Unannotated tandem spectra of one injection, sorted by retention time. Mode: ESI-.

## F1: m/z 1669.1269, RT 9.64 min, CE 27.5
1) (152.9964 6)
2) (223.0018 5)
3) (241.0124 20)
4) (283.2643 29)
5) (297.0378 4)
6) (303.2335 28)
7) (419.2573 13)
8) (581.3096 15)
9) (599.3224 5)
10) (885.5506 100)

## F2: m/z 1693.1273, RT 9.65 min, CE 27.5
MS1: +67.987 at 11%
1) (152.9967 11)
2) (223.0022 10)
3) (241.0124 44)
4) (283.2641 45)
5) (303.2334 44)
6) (304.2365 10)
7) (419.2589 19)
8) (581.3100 19)
9) (885.5494 100)
10) (886.5536 77)

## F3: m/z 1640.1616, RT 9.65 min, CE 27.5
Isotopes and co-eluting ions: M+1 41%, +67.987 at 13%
1) (241.0118 38)
2) (283.2634 37)
3) (284.2676 16)
4) (303.2321 31)
5) (304.2369 17)
6) (419.2574 17)
7) (581.3132 15)
8) (885.5473 51)
9) (886.5544 100)
10) (887.5610 56)

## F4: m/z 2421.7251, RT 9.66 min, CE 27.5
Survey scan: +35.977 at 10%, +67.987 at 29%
1) (241.0117 19)
2) (283.2646 23)
3) (303.2336 23)
4) (419.2532 14)
5) (581.3092 12)
6) (885.5493 100)
7) (886.5604 25)
8) (966.6096 9)
9) (2033.5803 14)
10) (2064.7002 14)

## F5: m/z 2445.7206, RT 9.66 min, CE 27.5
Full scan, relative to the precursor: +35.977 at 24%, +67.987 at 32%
1) (241.0116 13)
2) (283.2645 21)
3) (303.2336 19)
4) (305.2477 9)
5) (334.1428 9)
6) (581.3045 17)
7) (835.5709 11)
8) (885.5533 100)
9) (886.5571 27)
10) (2178.6907 13)

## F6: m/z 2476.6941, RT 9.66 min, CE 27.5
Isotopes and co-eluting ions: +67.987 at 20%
1) (241.0130 23)
2) (283.2638 23)
3) (303.2333 24)
4) (419.2592 14)
5) (581.3085 12)
6) (741.7168 11)
7) (885.5494 100)
8) (886.5514 34)
9) (1728.8939 12)
10) (2058.0771 10)

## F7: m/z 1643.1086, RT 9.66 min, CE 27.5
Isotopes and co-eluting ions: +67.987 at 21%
1) (168.2583 16)
2) (190.6749 17)
3) (198.6739 18)
4) (210.6810 15)
5) (241.0109 45)
6) (283.2646 37)
7) (303.2338 42)
8) (885.5485 87)
9) (886.5633 100)
10) (934.4901 23)

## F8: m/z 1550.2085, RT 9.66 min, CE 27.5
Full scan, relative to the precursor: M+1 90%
1) (215.7504 8)
2) (241.2177 37)
3) (279.2324 13)
4) (287.2871 11)
5) (288.2927 100)
6) (456.9858 9)
7) (466.2944 12)
8) (737.5844 31)
9) (778.9030 13)
10) (998.8520 13)

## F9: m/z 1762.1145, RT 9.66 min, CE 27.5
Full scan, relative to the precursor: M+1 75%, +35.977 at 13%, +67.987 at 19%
1) (241.0124 19)
2) (283.2649 22)
3) (303.2334 26)
4) (581.3159 12)
5) (885.5497 100)
6) (886.5571 51)
7) (1208.1133 18)
8) (1283.2427 16)
9) (1331.0135 14)
10) (1752.1033 15)

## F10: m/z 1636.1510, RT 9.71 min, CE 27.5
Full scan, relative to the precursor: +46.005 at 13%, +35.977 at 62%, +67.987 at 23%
1) (255.2340 68)
2) (279.2349 17)
3) (285.2591 15)
4) (305.2487 100)
5) (329.2481 66)
6) (480.3114 21)
7) (594.7664 15)
8) (768.5549 37)
9) (792.5723 22)
10) (1385.4760 20)

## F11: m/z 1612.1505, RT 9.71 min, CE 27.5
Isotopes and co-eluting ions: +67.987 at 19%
1) (255.2328 44)
2) (279.2329 16)
3) (281.2466 9)
4) (305.2485 100)
5) (416.2684 8)
6) (761.6033 8)
7) (768.5590 43)
8) (845.4790 9)
9) (1132.9160 9)
10) (1242.0536 10)

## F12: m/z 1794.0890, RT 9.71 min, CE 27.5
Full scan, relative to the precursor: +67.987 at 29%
1) (152.9971 11)
2) (223.0018 12)
3) (241.0110 32)
4) (283.2643 40)
5) (284.2696 10)
6) (303.2323 45)
7) (419.2592 17)
8) (581.3097 23)
9) (885.5525 100)
10) (886.5531 41)

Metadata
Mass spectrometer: Thermo Q Exactive Orbitrap
Run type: pooled QC
Run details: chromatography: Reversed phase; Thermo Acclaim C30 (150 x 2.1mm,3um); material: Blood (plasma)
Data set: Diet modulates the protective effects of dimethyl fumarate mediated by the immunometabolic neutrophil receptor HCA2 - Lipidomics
